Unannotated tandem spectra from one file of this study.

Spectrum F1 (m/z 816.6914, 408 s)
mz,intensity
256.138,100
256.144,56
814.002,30
215.113,26

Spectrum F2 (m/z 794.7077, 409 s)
mz,intensity
193.132,100
792.091,26
792.136,17
792.112,13

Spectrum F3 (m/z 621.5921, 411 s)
mz,intensity
621.599,100

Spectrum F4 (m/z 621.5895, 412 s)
mz,intensity
619.607,100
619.537,90
619.555,77
619.585,70
375.313,68
619.516,66

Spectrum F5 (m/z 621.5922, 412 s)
mz,intensity
375.314,100
619.552,70
598.610,58
598.598,52

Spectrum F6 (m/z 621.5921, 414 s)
mz,intensity
621.587,100
619.574,1
619.547,1
375.313,1
619.532,1

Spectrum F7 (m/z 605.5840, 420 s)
mz,intensity
605.578,100
570.551,32
299.262,26
346.338,24
588.565,19
587.559,5
271.291,2
603.584,2
300.264,2
569.543,2
345.329,2
317.273,2
271.286,1
603.613,1
345.333,1
603.559,1

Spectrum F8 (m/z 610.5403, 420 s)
mz,intensity
307.227,100
608.499,79
608.524,76
608.554,68

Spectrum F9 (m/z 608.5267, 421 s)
mz,intensity
608.529,100

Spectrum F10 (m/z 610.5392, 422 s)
mz,intensity
608.536,100

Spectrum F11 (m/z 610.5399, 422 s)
mz,intensity
610.535,100
608.539,1
608.509,1
608.564,1

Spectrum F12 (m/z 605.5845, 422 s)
mz,intensity
605.584,100
570.547,8
299.257,5
346.334,4
588.560,2
587.552,1

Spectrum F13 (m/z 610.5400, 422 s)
mz,intensity
610.547,100
608.531,1

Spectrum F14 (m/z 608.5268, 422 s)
mz,intensity
608.529,100

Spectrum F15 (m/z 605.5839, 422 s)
mz,intensity
605.575,100
570.552,24
299.262,23
588.564,21
346.337,18
587.555,2
271.289,1
603.574,1
345.327,1
603.589,1
300.264,1
569.545,1
603.616,1
317.270,1
603.646,1
317.275,1

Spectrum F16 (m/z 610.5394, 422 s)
mz,intensity
608.523,100
608.566,63

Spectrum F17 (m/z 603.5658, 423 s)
mz,intensity
603.569,100
316.292,16
568.536,14
332.323,13
586.549,8
585.539,2
586.527,1
236.213,1
601.568,1

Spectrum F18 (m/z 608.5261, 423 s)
mz,intensity
608.519,100
606.530,1

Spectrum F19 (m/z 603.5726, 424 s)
mz,intensity
603.570,100
332.326,21
568.540,19
316.294,17
586.548,9
585.544,3
236.214,1
601.558,1
585.558,1
315.285,1
567.531,1
350.332,1

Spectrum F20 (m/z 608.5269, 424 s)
mz,intensity
608.521,100
606.549,1
606.511,1
606.525,1

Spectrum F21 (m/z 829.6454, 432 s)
mz,intensity
829.646,100

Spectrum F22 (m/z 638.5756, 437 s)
mz,intensity
638.572,100
620.569,35
332.325,20
368.324,19
289.257,16
370.339,4
330.307,4
271.243,3
350.319,1
308.271,1
636.477,1
367.314,1

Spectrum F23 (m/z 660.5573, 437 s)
mz,intensity
660.549,100
658.407,1
510.419,1
658.423,1
658.382,1

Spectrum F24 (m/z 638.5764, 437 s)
mz,intensity
638.568,100
620.566,48
332.325,29
368.324,25
289.256,24
370.340,9
368.333,8
330.307,6
271.244,5
350.321,2
367.316,1
308.271,1
261.259,1
191.180,1

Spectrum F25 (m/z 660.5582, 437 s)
mz,intensity
660.554,100
510.419,4
549.443,1
550.449,1
562.453,1
524.440,1
510.410,1
522.422,1
550.459,1
637.571,1

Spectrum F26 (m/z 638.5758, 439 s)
mz,intensity
638.573,100
620.570,28
332.324,20
289.256,16
368.323,16
370.337,5
330.306,3
271.244,3
370.328,1
308.270,1
636.460,1
367.316,1
350.323,1
636.495,1

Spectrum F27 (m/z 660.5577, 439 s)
mz,intensity
660.555,100
510.419,1

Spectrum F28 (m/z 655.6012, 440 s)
mz,intensity
655.597,100
638.574,45
332.324,32
368.323,31
620.569,30
289.256,22
271.242,7
637.570,4
350.329,2
517.468,1
653.457,1

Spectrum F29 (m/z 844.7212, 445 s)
mz,intensity
844.731,100

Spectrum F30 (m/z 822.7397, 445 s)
mz,intensity
822.744,100

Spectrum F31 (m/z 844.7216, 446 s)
mz,intensity
256.141,100
841.953,32
841.868,22

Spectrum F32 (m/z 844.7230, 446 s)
mz,intensity
256.140,100
215.114,25
776.594,14
841.944,13
841.978,12

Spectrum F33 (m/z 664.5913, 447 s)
mz,intensity
664.588,100
332.321,5
315.269,4
646.585,4
394.337,2
396.351,1
330.305,1
662.418,1
297.259,1
662.391,1

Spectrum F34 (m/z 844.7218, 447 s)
mz,intensity
256.139,100
841.963,45
776.600,35

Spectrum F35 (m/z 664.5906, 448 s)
mz,intensity
664.586,100
332.323,7
646.585,5
315.270,5
394.340,4
396.355,1
330.307,1
662.411,1
297.259,1
662.392,1

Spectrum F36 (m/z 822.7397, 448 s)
mz,intensity
193.131,100
820.000,12
820.076,11
820.049,11

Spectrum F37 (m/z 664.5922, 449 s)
mz,intensity
664.585,100
332.324,13
646.589,11
315.272,9
394.342,5
396.355,2
330.310,2
297.258,1
396.361,1
334.289,1
217.197,1
203.180,1
393.336,1
317.285,1

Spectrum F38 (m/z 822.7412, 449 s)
mz,intensity
193.133,100
234.157,13
820.045,8
819.999,7

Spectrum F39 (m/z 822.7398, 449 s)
mz,intensity
822.743,100

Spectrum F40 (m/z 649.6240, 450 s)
mz,intensity
649.618,100
647.493,1
647.519,1
647.550,1
403.347,1
